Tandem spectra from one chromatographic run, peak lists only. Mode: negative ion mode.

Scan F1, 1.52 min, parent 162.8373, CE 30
89.023 [0.015]
162.837 [1.000]

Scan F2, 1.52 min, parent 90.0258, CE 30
60.991 [0.007]
72.015 [0.034]
88.010 [0.011]
90.026 [1.000]

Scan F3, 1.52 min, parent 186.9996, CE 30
59.012 [0.045]
61.987 [0.185]
75.007 [0.070]
78.957 [0.809]
87.923 [0.090]
88.986 [0.069]
89.023 [0.117]
96.968 [0.373]
97.064 [0.048]
99.924 [0.072]
115.019 [0.136]
116.070 [0.076]
125.095 [1.000]
125.871 [0.043]
126.099 [0.065]
128.034 [0.040]
141.866 [0.997]
142.962 [0.115]
150.040 [0.322]
151.044 [0.062]
159.877 [0.526]

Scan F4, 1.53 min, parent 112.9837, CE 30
68.994 [1.000]
112.984 [0.054]

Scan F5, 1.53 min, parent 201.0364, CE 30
89.023 [1.000]
110.968 [0.043]
164.834 [0.141]
201.036 [0.043]

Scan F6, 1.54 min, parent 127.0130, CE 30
82.028 [0.231]
84.044 [0.062]
127.013 [1.000]

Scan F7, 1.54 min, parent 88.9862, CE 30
60.991 [0.525]
71.012 [1.000]
87.007 [0.926]

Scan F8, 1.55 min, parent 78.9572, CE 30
63.961 [0.045]
78.957 [1.000]

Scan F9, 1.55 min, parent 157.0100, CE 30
89.023 [1.000]
96.968 [0.110]

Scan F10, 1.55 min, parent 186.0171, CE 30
69.067 [0.053]
75.007 [0.040]
78.957 [0.454]
96.968 [0.238]
99.924 [0.111]
115.019 [0.052]
125.095 [0.391]
128.033 [0.274]
133.014 [0.104]
139.872 [0.052]
142.963 [0.055]
150.040 [1.000]
151.044 [0.043]

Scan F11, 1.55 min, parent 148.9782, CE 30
89.023 [0.066]
107.034 [0.074]
108.018 [0.113]
126.029 [0.118]
133.014 [1.000]

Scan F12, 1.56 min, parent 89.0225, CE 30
60.991 [0.022]
71.012 [0.028]
87.007 [0.022]
89.023 [1.000]

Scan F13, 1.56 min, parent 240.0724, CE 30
61.986 [0.069]
78.957 [1.000]
89.023 [0.724]
96.968 [0.327]
119.945 [0.071]
122.893 [0.095]
128.033 [0.741]
132.029 [0.069]
133.014 [0.093]
150.040 [0.378]
150.923 [0.170]
172.022 [0.055]
182.915 [0.063]
183.885 [0.215]
189.946 [0.059]
195.922 [0.445]
196.931 [0.056]
221.926 [0.181]

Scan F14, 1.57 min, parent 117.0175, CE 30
59.012 [0.045]
72.007 [0.115]
73.028 [1.000]
74.023 [0.177]
99.007 [0.093]
99.924 [0.141]
117.017 [0.217]

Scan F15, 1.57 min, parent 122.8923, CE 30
79.956 [0.185]
87.923 [0.024]
94.028 [0.154]
95.012 [0.486]
96.044 [0.049]
122.892 [1.000]

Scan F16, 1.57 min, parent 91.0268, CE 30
60.991 [0.009]
62.995 [0.009]
65.013 [0.027]
73.016 [0.009]
89.011 [0.013]
91.027 [1.000]

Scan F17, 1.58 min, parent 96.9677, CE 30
78.957 [1.000]
96.968 [0.185]

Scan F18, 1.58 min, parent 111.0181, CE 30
69.399 [0.022]
78.957 [0.007]
111.018 [1.000]

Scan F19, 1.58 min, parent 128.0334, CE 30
82.028 [0.020]
84.044 [0.005]
85.028 [0.055]
101.022 [0.010]
128.033 [1.000]

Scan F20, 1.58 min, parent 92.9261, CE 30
57.913 [0.006]
70.142 [0.014]
92.926 [1.000]

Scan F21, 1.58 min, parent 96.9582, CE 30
78.957 [1.000]
96.958 [0.195]

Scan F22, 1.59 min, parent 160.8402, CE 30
59.012 [0.009]
73.028 [0.007]
85.028 [0.009]
131.033 [0.007]
160.840 [1.000]

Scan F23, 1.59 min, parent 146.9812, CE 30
61.987 [0.146]
89.023 [1.000]
107.034 [0.090]

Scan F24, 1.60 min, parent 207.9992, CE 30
78.957 [0.152]
89.023 [0.381]
96.959 [0.108]
96.968 [0.614]
127.868 [0.075]
133.014 [0.112]
150.040 [1.000]
159.858 [0.047]
163.845 [0.047]

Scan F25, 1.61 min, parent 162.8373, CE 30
89.023 [0.019]
100.038 [0.006]
162.837 [1.000]

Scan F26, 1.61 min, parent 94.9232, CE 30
67.028 [0.279]
69.079 [0.032]
69.083 [0.019]
79.956 [0.198]
94.923 [1.000]

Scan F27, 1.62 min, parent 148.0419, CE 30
89.023 [1.000]
90.026 [0.062]
106.027 [0.297]
107.034 [0.134]
121.028 [0.042]

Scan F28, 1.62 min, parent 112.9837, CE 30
68.994 [1.000]
112.984 [0.056]

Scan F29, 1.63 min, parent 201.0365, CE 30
89.023 [1.000]
201.037 [0.046]

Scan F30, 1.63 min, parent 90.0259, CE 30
60.991 [0.008]
72.015 [0.032]
88.010 [0.019]
90.026 [1.000]

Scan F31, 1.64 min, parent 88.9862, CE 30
60.991 [0.452]
71.012 [1.000]
87.007 [0.797]

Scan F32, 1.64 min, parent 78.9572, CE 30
63.961 [0.022]
78.957 [1.000]

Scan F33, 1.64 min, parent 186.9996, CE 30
59.012 [0.040]
61.987 [0.167]
69.100 [0.054]
78.957 [0.380]
87.923 [0.102]
96.968 [0.178]
99.924 [0.051]
115.019 [0.490]
116.070 [0.065]
123.944 [0.063]
125.095 [0.579]
128.033 [0.388]
129.037 [0.074]
141.866 [1.000]
142.962 [0.096]
143.960 [0.044]
145.096 [0.128]
150.040 [0.570]
151.045 [0.094]
159.877 [0.468]

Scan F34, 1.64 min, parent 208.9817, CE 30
78.957 [0.239]
89.023 [0.603]
96.959 [0.198]
96.968 [1.000]
118.898 [0.079]
133.014 [0.053]
150.022 [0.080]
150.040 [0.537]
151.045 [0.108]
208.982 [0.067]

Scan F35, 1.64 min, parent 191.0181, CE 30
78.957 [0.055]
85.028 [0.240]
87.007 [0.330]
102.947 [0.178]
111.007 [1.000]
112.010 [0.044]
129.017 [0.082]
145.860 [0.059]
146.937 [0.050]
146.958 [0.044]
191.018 [0.191]

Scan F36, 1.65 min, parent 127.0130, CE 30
71.035 [0.096]
82.028 [0.358]
84.043 [0.073]
127.013 [1.000]

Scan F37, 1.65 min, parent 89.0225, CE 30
60.991 [0.014]
71.012 [0.028]
87.007 [0.022]
89.023 [1.000]

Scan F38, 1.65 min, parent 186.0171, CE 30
78.957 [0.140]
96.968 [0.061]
99.924 [0.058]
114.023 [0.058]
115.019 [0.152]
125.095 [0.182]
128.033 [0.573]
133.014 [0.103]
142.962 [0.051]
145.096 [0.044]
150.040 [1.000]
151.044 [0.050]

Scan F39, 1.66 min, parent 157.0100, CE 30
89.023 [1.000]
96.968 [0.061]

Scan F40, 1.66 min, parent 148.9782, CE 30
107.034 [0.077]
108.018 [0.126]
126.029 [0.122]
133.014 [1.000]

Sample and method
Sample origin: Homo sapiens
Preparation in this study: Cell extracts dried and redissolved in 50% acetonitrile; UPLC HSS T3 column, water/acetonitrile with 0.1% formic acid gradient; Q-Exactive Plus, positive and negative ESI separately, m/z 70-1050.
Study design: Human colorectal cancer RKO cells stably expressing negative control or SIRT3-targeting shRNA were compared by untargeted metabolomics. Cells were treated with nicotinamide and deprived of pyruvate for 72 h to study how SIRT3 affects cell metabolism.
Material: colorectal cancer cells
Method: negative mode, HSS T3 reversed phase
Genotype: SIRT3 knockdown (shSIRT3)
Strain: RKO
Treatment: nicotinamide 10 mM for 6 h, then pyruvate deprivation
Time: 72 h pyruvate deprivation
Study: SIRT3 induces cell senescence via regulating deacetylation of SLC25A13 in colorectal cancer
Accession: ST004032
